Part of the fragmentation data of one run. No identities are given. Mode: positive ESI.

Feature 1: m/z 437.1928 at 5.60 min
437.1943;100%
407.1779;11%
357.3071;11%
276.9213;13%
274.9928;14%
247.0923;11%
222.0354;12%
194.0910;12%
189.1927;12%
181.0974;10%
151.0144;13%
147.9946;12%
138.0212;10%
136.0803;12%
135.0803;12%
119.0918;11%
103.0478;12%
91.0658;13%

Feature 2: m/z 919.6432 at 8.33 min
906.3170;50%
718.8661;48%
687.4929;47%
649.9852;48%
586.8626;55%
561.5699;50%
550.6008;57%
444.6649;50%
434.6945;57%
382.6942;55%
299.1786;53%
281.1725;51%
254.8302;100%
252.1242;52%
168.0695;46%
146.0595;49%
120.0791;50%
57.9765;51%

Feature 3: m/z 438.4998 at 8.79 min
438.5037;100%
352.0659;12%
299.3532;12%
219.1715;15%
207.0711;11%
204.0614;18%
189.1790;13%
186.2186;13%
185.8905;11%
179.1099;13%
162.0582;13%
152.0094;16%
150.0636;12%
133.0870;16%
123.1126;15%
109.1014;11%
82.9444;15%
80.9451;14%

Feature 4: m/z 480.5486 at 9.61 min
480.5463;100%
337.1171;5%
284.2897;9%
257.3040;6%
257.2615;9%
256.2617;10%
242.2879;9%
228.2332;13%
224.8797;5%
184.8882;5%
184.0793;6%
166.0908;6%
102.0957;6%
101.0579;6%
88.0783;7%
82.9445;5%
81.9751;5%
78.9880;5%

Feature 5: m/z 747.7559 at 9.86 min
480.7322;24%
478.7454;19%
432.6952;26%
430.6931;100%
429.7303;22%
428.6971;51%
427.7417;38%
425.7373;39%
422.7837;36%
374.7358;49%
373.1699;16%
372.7346;61%
370.7429;38%
369.7764;54%
316.7761;26%
314.7822;17%
303.3725;17%
198.8551;16%

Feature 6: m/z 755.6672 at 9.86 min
548.6075;20%
492.6539;21%
490.6533;100%
489.6873;29%
488.6515;89%
487.6895;27%
486.6568;28%
436.6905;17%
434.6878;78%
432.6935;100%
430.6991;46%
372.7391;29%
370.7439;37%
337.1059;19%
312.7789;20%
277.9137;23%
227.1977;19%
79.0495;20%

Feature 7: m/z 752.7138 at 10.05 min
490.6507;43%
488.6566;59%
487.6895;37%
486.6596;49%
485.6876;33%
483.6937;17%
482.7425;34%
434.6929;55%
432.6933;100%
430.6945;73%
429.7367;26%
428.6956;33%
427.8272;20%
376.7341;28%
374.7324;43%
372.7400;40%
316.7841;21%
214.1587;18%

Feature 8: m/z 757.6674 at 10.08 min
548.6146;33%
546.6212;28%
544.6213;31%
540.6913;18%
490.6539;100%
488.6545;54%
487.6965;19%
486.6580;27%
434.6981;37%
432.6971;69%
430.6994;22%
372.7476;29%
370.7417;22%
330.7422;16%
314.7807;18%
314.0898;15%
256.8222;30%
198.8645;17%

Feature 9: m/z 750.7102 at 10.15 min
488.6576;50%
486.6565;36%
483.7028;30%
482.7301;28%
434.6919;26%
432.6896;73%
431.7274;15%
430.6953;100%
429.7370;40%
428.6955;29%
425.7390;37%
376.7283;18%
374.7335;45%
372.7395;27%
370.7473;17%
369.7786;29%
256.8209;20%
254.8205;20%

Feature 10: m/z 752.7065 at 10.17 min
490.6537;20%
487.6732;25%
485.6930;38%
484.7314;18%
483.7016;26%
434.6895;33%
432.6926;100%
430.6966;97%
429.7366;21%
428.6960;48%
427.7424;36%
425.7393;25%
380.9480;21%
376.7354;29%
374.7334;48%
372.7371;28%
256.8209;29%
126.1012;20%

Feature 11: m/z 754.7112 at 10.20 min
492.6541;35%
490.6515;84%
488.6552;68%
487.6923;25%
485.6913;20%
436.6872;26%
434.6913;49%
432.6931;97%
430.6960;100%
402.7278;20%
381.8062;20%
376.7301;25%
374.7319;32%
372.7371;40%
256.8260;21%
254.8220;18%
192.0886;19%
155.1803;23%

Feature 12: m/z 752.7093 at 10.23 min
490.6534;36%
488.6564;53%
486.6601;26%
485.6902;35%
483.7083;22%
482.7360;14%
434.6877;51%
432.6962;100%
430.6983;96%
429.7387;18%
428.6969;26%
427.7433;30%
378.7274;17%
376.7359;21%
374.7362;35%
372.7365;23%
258.8097;19%
256.8212;22%

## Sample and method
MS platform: maXis
Run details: blank injection
Study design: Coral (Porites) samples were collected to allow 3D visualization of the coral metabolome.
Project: 3D Coral Metabolomics
Accession: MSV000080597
